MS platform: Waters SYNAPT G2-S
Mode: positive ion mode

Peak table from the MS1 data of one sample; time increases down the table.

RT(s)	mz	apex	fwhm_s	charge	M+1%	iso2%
127	123.033	3.1e2	1	-	-	-
127	93.063	2.8e2	7	-	-	-
127	162.088	2.8e2	2	-	-	-
127	217.090	3.5e2	1	-	-	-
127	119.075	3.1e2	3	-	-	-
128	133.090	3.8e2	1	-	-	-
128	177.076	3.2e2	2	-	-	-
128	83.079	3.3e2	1	-	-	-
128	519.099	2.8e2	1	-	-	-
128	169.075	2.6e2	2	-	-	-
128	145.112	2.7e2	1	-	-	-
128	173.067	2.6e2	2	-	-	-
128	179.049	4.2e2	1	-	-	-
129	109.093	2.6e2	2	-	-	-
129	128.052	3.0e2	1	-	-	-
129	125.050	2.9e2	1	-	-	-
129	357.037	2.9e2	1	-	-	-
129	91.047	2.8e2	1	-	-	-
129	371.070	2.6e2	4	-	-	-
129	79.049	2.4e2	1	-	-	-
129	504.065	3.7e2	2	-	-	-
129	340.989	3.2e2	2	-	-	-
129	136.010	2.9e2	2	-	-	-
129	139.101	2.8e2	1	-	-	-
129	161.119	2.6e2	1	-	-	-
129	280.073	3.0e2	1	-	-	-
129	220.162	2.8e2	1	-	-	-
129	119.077	2.6e2	2	-	-	-
130	205.143	2.7e2	1	-	-	-
130	125.050	2.7e2	2	-	-	-
130	520.095	3.3e2	4	-	-	-
130	431.045	2.7e2	4	-	-	-
130	519.095	4.4e2	3	-	-	-
130	150.015	4.0e2	1	-	-	-
130	356.039	3.5e2	1	-	-	-
130	221.136	3.2e2	1	-	-	-
130	162.086	2.9e2	1	-	-	-
130	186.170	2.9e2	2	-	-	-
130	249.161	2.8e2	1	-	-	-
131	153.080	4.2e2	2	-	-	-
131	161.119	2.8e2	1	-	-	-
131	431.053	3.5e2	2	-	-	-
131	107.077	2.4e2	2	-	-	-
131	173.067	2.4e2	1	-	-	-
131	340.992	4.2e2	1	-	-	-
131	505.061	2.8e2	2	-	-	-
131	145.090	3.0e2	1	-	-	-
131	163.061	3.8e2	2	-	-	-
131	177.076	3.4e2	1	-	-	-
131	158.082	3.2e2	1	-	-	-
132	283.026	2.6e2	1	-	-	-
132	159.102	4.1e2	2	-	-	-
132	174.114	4.0e2	1	-	-	-
132	163.099	3.2e2	1	-	-	-
132	340.989	3.7e2	3	-	-	-
132	121.056	3.4e2	2	-	-	-
132	357.038	3.2e2	1	-	-	-
132	431.056	2.5e2	1	-	-	-
133	186.170	3.5e2	1	-	-	-
133	251.101	3.3e2	2	-	-	-
133	205.142	3.1e2	1	-	-	-
133	91.047	2.5e2	2	-	-	-
133	119.076	4.3e2	2	-	-	-
133	220.160	3.7e2	1	-	-	-
133	163.025	2.6e2	1	-	-	-
133	105.062	2.6e2	1	-	-	-
133	131.074	2.5e2	1	-	-	-
133	431.048	4.0e2	2	1	28	-
133	371.073	3.0e2	2	-	-	-
134	203.161	2.4e2	1	-	-	-
134	165.078	2.4e2	2	-	-	-
134	179.049	4.2e2	1	-	-	-
134	221.135	3.4e2	2	-	-	-
134	505.060	3.1e2	3	-	-	-
134	91.048	2.9e2	2	-	-	-
134	133.054	2.9e2	2	-	-	-
134	447.081	2.8e2	2	-	-	-
135	151.101	3.5e2	1	-	-	-
135	115.045	2.5e2	1	-	-	-
135	282.026	2.4e2	1	-	-	-
135	136.066	2.4e2	1	-	-	-
135	161.119	2.6e2	2	-	-	-
135	149.084	2.4e2	1	-	-	-
135	266.129	2.8e2	1	-	-	-
135	105.060	2.8e2	1	-	-	-
135	235.149	4.4e2	2	-	-	-
135	136.011	4.0e2	1	-	-	-
135	150.012	2.5e2	1	-	-	-
135	203.069	2.5e2	2	-	-	-
135	121.055	3.6e2	2	-	-	-
136	197.140	2.6e2	1	-	-	-
136	356.042	3.6e2	4	-	-	-
136	117.061	3.9e2	1	-	-	-
136	193.106	2.7e2	1	-	-	-
136	179.048	3.2e2	3	-	-	-
137	356.036	2.9e2	1	-	-	-
137	133.091	2.9e2	1	-	-	-
137	125.050	2.8e2	3	-	-	-
137	147.068	2.6e2	1	-	-	-
137	104.041	2.6e2	1	-	-	-
137	175.135	2.4e2	1	-	-	-
137	266.126	2.4e2	2	-	-	-
137	137.048	2.5e2	4	-	-	-
137	209.137	2.5e2	3	-	-	-
137	446.083	4.4e2	4	-	-	-
138	163.025	3.5e2	2	-	-	-
138	135.069	3.4e2	3	-	-	-
138	159.105	4.2e2	2	-	-	-
138	519.095	4.0e2	3	-	-	-
139	283.025	3.1e2	2	-	-	-
139	340.994	2.8e2	2	-	-	-
139	282.029	2.7e2	3	-	-	-
139	430.056	4.3e2	5	-	-	-
139	431.052	3.0e2	3	-	-	-
140	178.116	3.0e2	2	-	-	-
140	136.064	2.8e2	2	-	-	-
140	371.069	3.7e2	3	1	37	-
140	447.082	2.6e2	3	-	-	-
140	119.076	3.5e2	4	-	-	-
140	91.047	2.8e2	1	-	-	-
140	123.034	2.5e2	1	-	-	-
140	72.039	3.4e2	1	-	-	-
140	163.098	2.8e2	1	-	-	-
140	155.058	2.4e2	1	-	-	-
140	133.054	2.6e2	4	-	-	-
140	131.075	2.4e2	1	-	-	-
140	149.083	2.7e2	1	-	-	-
140	77.033	2.7e2	1	-	-	-
141	220.161	3.5e2	1	-	-	-
141	136.012	3.0e2	1	-	-	-
141	135.033	2.5e2	1	-	-	-
141	431.047	2.5e2	2	-	-	-
141	121.017	2.5e2	1	-	-	-
141	179.049	3.3e2	2	-	-	-
141	520.095	2.7e2	5	-	-	-
141	180.098	3.1e2	1	-	-	-
141	125.049	2.9e2	1	-	-	-
141	199.162	2.5e2	1	-	-	-
141	81.063	2.4e2	1	-	-	-
141	161.119	3.9e2	2	-	-	-
141	158.084	2.7e2	1	-	-	-
141	282.027	2.5e2	2	-	-	-
142	505.064	3.3e2	2	-	-	-
142	431.053	2.9e2	2	-	-	-
142	174.114	2.8e2	2	-	-	-
142	123.036	2.4e2	1	-	-	-
142	109.092	3.5e2	1	-	-	-
142	520.086	2.6e2	1	-	-	-
143	133.052	2.8e2	1	-	-	-
143	173.119	2.8e2	1	-	-	-
143	504.062	3.3e2	2	-	-	-
143	163.064	3.6e2	2	-	-	-
143	178.116	2.6e2	2	-	-	-
143	431.048	3.9e2	1	1	35	-
143	91.046	2.5e2	1	-	-	-
144	79.048	2.7e2	1	-	-	-
144	123.106	2.5e2	2	-	-	-
144	163.027	3.1e2	1	-	-	-
144	356.041	4.1e2	1	-	-	-
144	109.093	4.4e2	1	-	-	-
144	177.076	2.8e2	2	-	-	-
144	117.061	2.9e2	1	-	-	-
144	340.986	2.6e2	1	-	-	-
144	145.090	2.6e2	1	-	-	-
144	371.070	2.5e2	1	-	-	-
144	91.048	4.4e2	1	-	-	-
144	447.082	3.2e2	2	-	-	-
145	205.141	4.1e2	1	-	-	-
145	235.149	3.4e2	5	-	-	-
145	136.064	2.7e2	2	-	-	-
145	187.133	2.5e2	1	-	-	-
145	221.135	4.2e2	4	-	-	-
145	340.991	3.0e2	1	-	-	-
145	371.069	2.5e2	1	-	-	-
146	121.056	3.0e2	2	-	-	-
146	161.121	2.8e2	2	-	-	-
146	119.076	4.4e2	1	-	-	-
146	104.040	2.6e2	1	-	-	-
146	163.063	4.1e2	2	-	-	-
146	283.026	2.8e2	1	-	-	-
146	357.039	2.4e2	1	-	-	-
146	91.048	2.4e2	2	-	-	-
147	340.986	3.6e2	1	-	-	-
147	169.075	2.6e2	2	-	-	-
147	235.152	2.5e2	1	-	-	-
147	504.065	4.4e2	2	-	-	-
147	221.135	3.7e2	2	-	-	-
147	79.048	2.5e2	1	-	-	-
147	203.161	2.9e2	1	-	-	-
147	430.052	4.1e2	3	-	-	-
147	447.082	3.7e2	1	-	-	-
147	235.148	2.7e2	2	-	-	-
148	521.093	2.8e2	1	-	-	-
148	505.065	2.8e2	2	-	-	-
148	340.992	2.5e2	2	-	-	-
148	207.017	2.4e2	2	-	-	-
148	117.061	4.1e2	1	-	-	-
148	431.055	3.5e2	2	-	-	-
148	133.091	3.2e2	1	-	-	-
148	283.026	2.4e2	2	-	-	-
148	159.103	3.4e2	1	-	-	-
148	519.095	3.1e2	2	-	-	-
148	504.066	2.9e2	2	-	-	-
149	174.113	3.5e2	3	-	-	-
149	135.069	3.1e2	2	-	-	-
149	135.033	2.8e2	1	-	-	-
149	173.141	2.6e2	1	-	-	-
149	180.096	3.7e2	1	-	-	-
149	105.061	3.6e2	1	-	-	-
149	179.049	3.3e2	3	-	-	-
149	177.040	2.7e2	2	-	-	-
149	136.064	2.4e2	2	-	-	-
149	133.054	3.2e2	1	-	-	-
149	356.042	2.4e2	2	-	-	-
149	357.038	3.0e2	1	-	-	-
149	205.142	2.8e2	1	-	-	-
149	431.049	3.4e2	1	-	-	-
150	520.092	3.4e2	1	1	53	-
150	220.163	3.2e2	1	-	-	-
150	165.079	2.7e2	2	-	-	-
150	125.050	2.8e2	1	-	-	-
150	135.056	2.8e2	3	-	-	-
150	133.090	2.6e2	1	-	-	-
152	119.086	3.1e2	1	-	-	-
152	105.071	2.7e2	1	-	-	-
152	203.087	2.6e2	2	-	-	-
152	430.083	3.6e2	1	-	-	-
152	121.101	2.9e2	3	-	-	-
152	341.017	4.0e2	1	-	-	-
152	109.065	3.1e2	1	-	-	-
152	173.079	3.0e2	1	-	-	-
152	179.064	2.6e2	1	-	-	-
153	446.120	3.5e2	2	-	-	-
153	169.087	3.0e2	1	-	-	-
153	89.071	2.7e2	2	-	-	-
153	180.111	3.1e2	1	-	-	-
153	235.169	3.1e2	1	-	-	-
153	121.064	3.0e2	1	-	-	-
153	195.101	3.0e2	2	-	-	-
153	135.117	2.5e2	2	-	-	-
153	431.080	2.7e2	2	-	-	-
153	137.059	2.7e2	1	-	-	-
153	203.178	2.5e2	2	-	-	-
153	174.126	2.6e2	1	-	-	-
154	282.050	3.4e2	3	-	-	-
154	173.082	2.6e2	1	-	-	-
154	217.105	2.6e2	1	-	-	-
154	133.064	3.5e2	1	-	-	-
154	447.114	3.1e2	1	-	-	-
154	431.085	3.2e2	1	-	-	-
154	81.070	2.9e2	1	-	-	-
154	161.130	2.8e2	1	-	-	-
154	203.082	2.7e2	1	-	-	-
154	169.085	2.9e2	1	-	-	-
154	121.028	2.5e2	2	-	-	-
154	159.115	3.2e2	1	-	-	-
154	135.081	2.8e2	1	-	-	-
155	195.102	3.0e2	1	-	-	-
155	175.148	2.4e2	2	-	-	-
155	279.093	3.3e2	2	-	-	-
155	91.053	3.0e2	1	-	-	-
155	105.070	3.0e2	1	-	-	-
155	177.090	3.3e2	2	-	-	-
155	179.064	2.9e2	1	-	-	-
155	79.054	3.6e2	1	-	-	-
155	504.099	3.1e2	1	-	-	-
155	221.152	2.4e2	1	-	-	-
156	341.015	3.3e2	1	-	-	-
156	95.085	3.7e2	1	-	-	-
156	203.179	2.6e2	2	-	-	-
156	163.111	2.6e2	1	-	-	-
156	91.054	3.2e2	1	-	-	-
157	179.062	3.2e2	1	-	-	-
157	136.075	2.5e2	1	-	-	-
157	133.065	3.4e2	1	-	-	-
157	104.049	2.5e2	3	-	-	-
157	519.144	3.4e2	1	-	-	-
157	341.018	3.8e2	2	-	-	-
157	356.071	3.7e2	1	-	-	-
157	143.084	2.6e2	1	-	-	-
157	172.152	3.4e2	1	-	-	-
157	161.134	2.4e2	2	-	-	-
158	131.086	3.3e2	1	-	-	-
158	207.138	2.6e2	2	-	-	-
158	179.065	3.2e2	1	-	-	-
158	504.099	3.5e2	1	-	-	-
158	221.155	3.3e2	2	-	-	-
158	177.091	2.7e2	2	-	-	-
158	175.147	2.6e2	1	-	-	-
158	431.086	2.5e2	3	-	-	-
159	121.065	3.6e2	1	-	-	-
159	159.114	4.4e2	2	-	-	-
159	251.122	2.8e2	1	-	-	-
159	199.179	2.5e2	1	-	-	-
159	341.017	2.4e2	2	-	-	-
159	149.133	2.5e2	1	-	-	-
159	356.068	2.5e2	2	-	-	-
159	119.085	4.1e2	1	-	-	-
160	519.133	4.3e2	1	-	-	-
160	203.143	3.1e2	2	-	-	-
160	187.125	2.4e2	2	-	-	-
160	179.064	3.7e2	1	-	-	-
160	136.022	3.4e2	1	-	-	-
160	159.117	3.0e2	2	-	-	-
160	504.104	2.7e2	2	-	-	-
160	235.168	3.3e2	2	-	-	-
160	505.103	2.7e2	1	-	-	-
161	236.173	2.5e2	2	-	-	-
161	266.146	2.5e2	2	-	-	-
161	220.178	3.4e2	1	-	-	-
161	105.070	2.8e2	2	-	-	-
161	430.084	3.5e2	2	-	-	-
162	221.152	3.0e2	3	-	-	-
162	356.067	2.6e2	4	-	-	-
162	79.054	2.6e2	1	-	-	-
162	279.093	4.1e2	4	-	-	-
162	217.106	3.2e2	1	-	-	-
162	220.179	2.8e2	3	-	-	-
162	279.092	4.4e2	6	-	-	-
162	251.121	3.7e2	3	-	-	-
162	430.090	3.9e2	3	-	-	-
162	163.111	2.5e2	3	-	-	-
163	187.125	3.3e2	2	-	-	-
163	136.021	2.4e2	2	-	-	-
164	163.074	3.8e2	3	-	-	-
164	282.047	2.6e2	2	-	-	-
164	431.081	2.5e2	6	-	-	-
164	123.044	2.8e2	3	-	-	-
164	95.085	2.6e2	3	-	-	-
164	147.044	2.4e2	3	-	-	-
165	79.054	3.5e2	1	-	-	-
165	148.039	3.2e2	1	-	-	-
165	179.062	3.0e2	4	-	-	-
165	341.015	3.0e2	3	-	-	-
165	77.039	2.5e2	1	-	-	-
165	357.068	3.4e2	2	-	-	-
165	205.158	2.7e2	2	-	-	-
165	266.149	2.5e2	1	-	-	-
165	121.064	2.9e2	2	-	-	-
165	203.084	2.8e2	1	-	-	-
165	356.069	2.5e2	1	-	-	-
165	133.065	4.2e2	1	-	-	-
166	447.118	2.8e2	2	-	-	-
166	93.071	2.5e2	2	-	-	-
166	169.086	2.5e2	1	-	-	-
166	161.131	2.4e2	1	-	-	-
166	199.180	3.0e2	1	-	-	-
166	221.153	2.7e2	2	-	-	-
166	145.101	2.5e2	1	-	-	-
166	235.172	2.5e2	1	-	-	-
166	105.070	3.6e2	1	-	-	-
166	280.096	2.5e2	1	-	-	-
166	163.075	3.9e2	2	-	-	-
166	139.040	3.0e2	1	-	-	-
166	89.071	2.5e2	1	-	-	-
166	91.055	3.1e2	1	-	-	-
167	371.100	2.9e2	2	-	-	-
167	119.086	3.8e2	5	-	-	-
167	282.049	2.7e2	1	-	-	-
167	149.095	2.4e2	1	-	-	-
167	163.109	2.5e2	2	-	-	-
167	167.107	3.3e2	1	-	-	-
167	131.086	2.7e2	1	-	-	-
168	519.136	3.4e2	1	-	-	-
168	341.019	3.0e2	1	-	-	-
168	133.067	2.4e2	1	-	-	-
168	279.090	3.4e2	2	-	-	-
168	446.119	3.6e2	1	-	-	-
168	159.117	3.4e2	1	-	-	-
169	282.049	3.1e2	1	-	-	-
169	205.157	3.0e2	1	-	-	-
169	136.022	3.0e2	2	-	-	-
169	105.070	3.0e2	1	-	-	-
170	235.168	3.9e2	1	-	-	-
170	220.176	3.5e2	1	-	-	-
170	179.065	3.3e2	3	-	-	-
170	159.116	3.2e2	2	-	-	-
170	77.039	2.4e2	2	-	-	-
170	163.038	2.5e2	2	-	-	-
170	505.098	2.4e2	1	-	-	-
171	105.071	2.7e2	1	-	-	-
171	159.137	2.5e2	1	-	-	-
171	199.178	3.4e2	3	-	-	-
171	161.133	3.1e2	2	-	-	-
171	170.098	4.1e2	1	-	-	-
171	91.054	2.4e2	1	-	-	-
172	504.104	3.5e2	2	-	-	-
172	121.029	2.5e2	2	-	-	-
172	121.066	2.8e2	2	-	-	-
172	117.070	2.4e2	1	-	-	-
172	371.102	3.0e2	1	-	-	-
172	163.075	3.7e2	5	-	-	-
172	179.063	3.9e2	1	-	-	-
172	446.120	3.1e2	2	-	-	-
172	125.060	3.0e2	1	-	-	-
173	133.065	3.8e2	1	-	-	-
173	341.017	2.9e2	1	-	-	-
173	220.181	2.6e2	5	-	-	-
173	177.090	4.1e2	1	-	-	-
173	117.071	2.9e2	1	-	-	-
